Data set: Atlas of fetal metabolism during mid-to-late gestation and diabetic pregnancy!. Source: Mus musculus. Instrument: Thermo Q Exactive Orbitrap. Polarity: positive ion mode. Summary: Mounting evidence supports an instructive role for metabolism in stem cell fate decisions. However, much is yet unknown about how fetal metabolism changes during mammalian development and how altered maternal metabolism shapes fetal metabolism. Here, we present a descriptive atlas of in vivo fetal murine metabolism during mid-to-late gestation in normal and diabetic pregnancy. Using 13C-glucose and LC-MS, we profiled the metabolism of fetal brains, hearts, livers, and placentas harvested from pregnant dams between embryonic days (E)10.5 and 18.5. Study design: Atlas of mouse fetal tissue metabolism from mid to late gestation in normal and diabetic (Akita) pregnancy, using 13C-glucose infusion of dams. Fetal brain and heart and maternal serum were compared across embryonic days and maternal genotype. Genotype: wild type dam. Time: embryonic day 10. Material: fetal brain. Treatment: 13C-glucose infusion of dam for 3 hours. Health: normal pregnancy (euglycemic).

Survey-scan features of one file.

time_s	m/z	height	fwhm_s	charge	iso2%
11	167.1540	2.8e4	27	-	-
28	211.1437	4.4e3	55	-	-
31	300.1939	4.2e3	31	-	-
34	468.3878	3.7e3	31	-	-
38	227.1633	4.6e3	31	-	-
38	161.1170	4.1e3	38	-	-
41	212.0139	6.0e4	14	-	-
41	157.1697	5.1e4	58	-	-
41	212.1735	4.2e4	17	-	-
41	104.0426	7.6e3	48	-	-
41	216.1593	5.1e3	55	-	-
41	338.3409	4.6e3	41	-	-
41	313.9825	4.0e3	34	-	-
45	91.0546	5.3e3	48	-	-
45	265.1651	5.1e3	65	-	-
45	316.2836	3.6e3	27	-	-
48	229.1989	4.6e3	37	-	-
48	143.0701	4.1e3	38	-	-
51	158.1731	5.4e3	41	-	-
51	194.1287	4.4e3	24	-	-
51	424.3619	3.8e3	31	-	-
55	208.1542	4.2e3	27	-	-
58	212.0572	2.5e4	41	-	-
58	212.1386	1.6e4	58	-	-
58	147.0802	5.2e3	65	-	-
58	319.1656	4.0e3	17	-	-
62	212.1792	4.4e4	27	-	-
62	212.1171	1.1e4	27	-	-
62	255.2313	4.4e3	24	-	-
62	299.2573	4.1e3	27	-	-
62	355.2875	3.6e3	21	-	-
65	234.1151	4.6e3	48	-	-
69	212.1281	6.5e4	51	-	-
69	104.0824	8.4e3	51	-	-
69	118.1003	6.4e3	51	-	-
69	433.0410	5.4e3	58	-	-
69	182.0478	4.6e3	51	-	-
72	212.0631	5.3e4	27	-	-
72	171.0898	6.7e3	24	-	-
72	194.9970	5.5e3	61	-	-
75	315.1575	1.3e5	54	-	-
75	104.0594	7.4e3	61	-	-
75	212.0484	6.5e3	20	-	-
88	429.3716	1.9e5	14	-	-
91	614.4821	2.1e5	23	-	-
91	89.6179	2.1e5	11	-	-
91	87.3992	2.1e5	14	-	-
93	900.5634	2.2e5	14	-	-
93	336.5673	2.1e5	14	-	-
93	488.3574	2.1e5	23	-	-
93	70.8198	2.0e5	31	-	-
96	133.1009	2.0e5	26	-	-
99	242.2109	2.2e5	20	-	-
99	224.2005	2.1e5	17	-	-
99	285.2055	2.0e5	20	-	-
99	118.0651	1.8e5	32	-	-
99	210.1849	1.8e5	29	-	-
102	286.2732	2.0e5	14	-	-
102	308.2790	2.0e5	12	-	-
102	105.0694	1.9e5	14	-	-
105	171.1013	2.2e5	39	-	-
105	248.1638	2.2e5	17	-	-
105	483.4880	2.1e5	12	-	-
105	291.2421	1.9e5	12	-	-
107	329.3150	1.7e5	12	-	-
111	246.1695	2.1e5	20	-	-
111	225.1117	2.0e5	20	-	-
111	169.1220	1.9e5	23	-	-
111	213.1481	1.8e5	29	-	-
111	183.1378	1.7e5	17	-	-
111	153.0907	1.7e5	33	-	-
111	169.0856	1.5e5	20	-	-
113	183.1014	2.2e5	20	-	-
113	207.1014	1.8e5	14	-	-
113	365.3000	1.6e5	12	-	-
113	328.3399	1.5e5	42	-	-
113	211.1324	1.5e5	14	-	-
116	198.1486	1.9e5	20	-	-
116	194.1173	1.4e5	312	-	-
116	175.0898	1.4e5	237	-	-
119	220.1537	1.7e5	12	-	-
119	213.1591	1.6e5	9	-	-
122	204.1227	2.1e5	61	-	-
122	124.0869	1.7e5	25	-	-
125	260.1852	2.2e5	51	-	-
125	395.3624	1.7e5	12	-	-
125	360.3182	1.4e5	31	-	-
125	383.3259	1.1e5	40	-	-
128	282.3469	1.7e5	19	-	-
128	192.1977	1.7e5	15	-	-
128	125.0709	9.5e4	22	-	-
128	138.0911	6.0e4	22	-	-
131	151.0963	1.5e5	47	-	-
131	137.0807	1.2e5	28	-	-
134	156.1017	1.4e5	40	-	-
134	197.0933	1.3e5	28	-	-
134	162.1123	1.2e5	34	-	-
134	152.0704	9.4e4	44	-	-
134	311.3050	7.1e4	31	-	-
134	532.3542	5.2e4	28	-	-
137	192.0687	2.2e5	50	-	-
137	206.1385	1.3e5	34	-	-
137	100.0760	9.2e4	38	-	-
137	177.1119	8.0e4	166	-	-
137	134.0810	5.5e4	34	-	-
137	397.2706	5.2e4	47	-	-
137	274.1643	5.2e4	15	-	-
137	198.1121	5.0e4	19	-	-
140	192.1272	1.2e5	31	-	-
140	282.3143	9.5e4	22	-	-
140	739.6045	6.2e4	22	-	-
144	120.0557	2.2e5	19	-	-
144	218.1748	1.3e5	34	-	-
144	132.1019	9.3e4	34	-	-
144	193.1565	9.0e4	19	-	-
144	301.1063	8.7e4	37	-	-
144	86.0605	7.8e4	54	-	-
147	112.0871	5.3e4	85	-	-
147	219.1740	4.9e4	328	-	-
147	480.3153	4.6e4	25	-	-
150	282.1477	1.8e5	22	-	-
150	192.1519	1.6e5	13	-	-
150	245.0992	7.2e4	31	-	-
150	303.1130	6.3e4	34	-	-
150	214.2526	5.2e4	34	-	-
150	402.3570	4.8e4	31	-	-
150	283.2262	4.2e4	28	-	-
150	200.1279	3.6e4	31	-	-
150	205.0858	3.1e4	179	-	-
153	160.0967	1.2e5	134	-	-
153	282.2315	9.8e4	25	-	-
153	282.2479	6.1e4	25	-	-
153	210.1336	5.8e4	31	-	-
153	404.3264	4.3e4	16	-	-
153	300.0922	4.1e4	31	-	-
153	154.0496	3.5e4	35	-	-
153	329.0043	3.3e4	211	-	-
153	193.1071	3.2e4	31	-	-
153	168.0687	3.1e4	134	-	-
153	282.2088	2.9e4	22	-	-
156	244.2631	2.2e5	57	-	-
156	148.0425	1.5e5	44	-	-
156	304.2993	6.7e4	28	-	-
156	102.0553	4.3e4	35	-	-
156	150.0582	3.3e4	32	-	-
156	191.1276	2.3e4	35	-	-
159	130.0862	1.4e5	57	-	-
159	146.9801	7.2e4	95	-	-
159	159.1127	7.0e4	69	-	-
159	176.1279	5.5e4	35	-	-
159	161.0919	4.9e4	35	-	-
159	194.1385	4.1e4	210	-	-
159	283.1573	3.9e4	22	-	-
159	170.0923	3.8e4	38	-	-
159	171.1376	3.2e4	41	-	-
159	158.1538	2.9e4	224	-	-
159	401.2469	2.2e4	135	-	-
162	309.3256	1.8e5	47	-	-
162	144.9820	1.3e5	111	-	-
162	175.0502	9.2e4	47	-	-
162	97.0400	4.5e4	19	-	-
162	250.0930	3.5e4	32	-	-
162	197.0571	3.0e4	25	-	-
162	210.1098	2.9e4	16	-	-
165	155.0813	4.7e4	41	-	-
165	147.0763	3.8e4	28	-	-
169	262.0236	1.4e5	44	-	-
169	189.1312	6.1e4	54	-	-
169	188.0917	4.2e4	76	-	-
169	271.0741	3.5e4	41	-	-
169	191.1104	3.2e4	64	-	-
169	232.1174	3.2e4	54	-	-
169	157.0970	2.3e4	112	-	-
169	233.1506	2.1e4	41	-	-
169	113.0599	1.9e4	96	-	-
172	380.0862	1.4e5	54	1	-
172	174.1123	1.3e5	60	-	-
172	212.0127	9.0e4	54	-	-
172	310.3289	4.1e4	41	-	-
172	244.9971	3.5e4	38	-	-
172	138.0548	3.0e4	51	-	-
172	232.0615	3.0e4	22	-	-
172	128.9535	2.5e4	63	-	-
172	196.1177	2.3e4	45	-	-
172	252.1088	2.2e4	38	-	-
172	291.1910	2.0e4	16	-	-
172	149.0807	1.8e4	19	-	-
175	148.1330	2.0e5	38	-	-
175	256.0585	2.8e4	79	-	-
175	133.0793	1.8e4	112	-	-
175	85.0281	1.7e4	48	-	-
178	124.0394	5.2e4	57	-	-
178	189.1233	3.6e4	73	-	-
178	232.1420	2.4e4	48	-	-
178	232.1444	2.3e4	38	-	-
178	170.0810	1.8e4	70	-	-
178	216.1229	1.7e4	103	-	-
181	240.1015	1.3e5	45	1	-
181	212.1741	5.0e4	25	-	-
181	286.1027	3.0e4	42	-	-
